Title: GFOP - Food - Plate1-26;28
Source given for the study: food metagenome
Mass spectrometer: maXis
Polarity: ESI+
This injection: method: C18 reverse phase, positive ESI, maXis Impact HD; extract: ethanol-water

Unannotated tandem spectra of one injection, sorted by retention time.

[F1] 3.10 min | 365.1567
BEGIN PEAKS
175.0279(3)
193.0338(4)
193.0660(5)
207.0564(3)
219.0511(5)
263.0778(9)
289.0946(8)
305.1594(33)
306.1595(4)
333.1256(12)
347.1678(4)
363.1620(100)
365.1577(27)
END PEAKS

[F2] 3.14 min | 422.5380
BEGIN PEAKS
131.0024(100)
149.0222(76)
END PEAKS

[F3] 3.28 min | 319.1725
BEGIN PEAKS
100.0755(2)
217.1054(4)
317.1588(13)
319.1721(100)
END PEAKS

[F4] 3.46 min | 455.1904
BEGIN PEAKS
89.0614(5)
133.0858(9)
239.0908(7)
453.2096(100)
END PEAKS

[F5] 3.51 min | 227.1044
BEGIN PEAKS
100.9915(26)
119.0031(41)
126.0443(16)
135.0491(10)
137.0116(14)
139.0522(34)
145.0182(23)
148.0588(11)
161.0660(63)
163.0277(100)
179.0221(10)
181.0389(52)
183.0780(38)
189.0456(24)
205.0921(26)
207.0543(98)
225.0641(24)
227.1037(23)
END PEAKS

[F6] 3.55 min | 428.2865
BEGIN PEAKS
89.0611(81)
101.0589(9)
133.0860(100)
145.0864(38)
148.0968(12)
177.1136(34)
189.1131(9)
205.0362(8)
221.1387(8)
234.1164(9)
239.0881(11)
279.1361(16)
283.1749(8)
283.2037(13)
383.2269(31)
415.2532(10)
426.2279(15)
428.2881(25)
END PEAKS

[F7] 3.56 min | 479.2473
BEGIN PEAKS
149.0112(6)
177.1122(7)
205.0351(5)
306.0427(9)
389.1266(7)
394.1156(5)
437.1430(11)
438.1483(7)
479.2455(100)
END PEAKS

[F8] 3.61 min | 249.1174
BEGIN PEAKS
100.9927(15)
119.0024(20)
126.0444(16)
137.0137(19)
139.0525(28)
145.0170(32)
148.0575(18)
161.0654(69)
163.0282(76)
181.0387(53)
183.0784(41)
189.0448(37)
205.0922(35)
207.0546(100)
225.0647(25)
227.1049(62)
233.0703(45)
249.1182(70)
END PEAKS

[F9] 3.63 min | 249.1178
BEGIN PEAKS
100.0775(20)
100.9925(22)
119.0032(33)
137.0139(15)
139.0526(28)
145.0178(40)
148.0569(15)
161.0645(55)
163.0287(89)
181.0386(56)
183.0793(39)
189.0449(34)
205.0911(33)
207.0555(100)
225.0653(28)
227.1042(43)
233.0705(59)
249.1179(51)
END PEAKS

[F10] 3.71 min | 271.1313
BEGIN PEAKS
137.0121(18)
139.0517(19)
145.0188(31)
161.0656(75)
163.0289(80)
174.0746(27)
181.0394(54)
183.0795(34)
189.0441(35)
196.0857(19)
205.0907(24)
207.0557(100)
225.0663(28)
227.1054(34)
233.0709(46)
249.1177(62)
251.0817(90)
271.1311(89)
END PEAKS

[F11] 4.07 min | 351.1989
BEGIN PEAKS
58.0443(9)
73.0303(8)
80.0551(7)
87.0445(4)
89.0606(100)
90.0648(4)
102.0675(8)
107.0712(4)
124.0804(5)
131.0690(5)
133.0856(62)
134.0894(8)
144.0741(6)
177.1114(37)
217.1012(4)
221.1405(4)
261.1265(3)
349.1809(3)
END PEAKS

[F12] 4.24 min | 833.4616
BEGIN PEAKS
89.0597(1)
133.0850(2)
134.0875(1)
177.1096(1)
425.2155(1)
830.5097(1)
831.4474(1)
833.4618(100)
END PEAKS
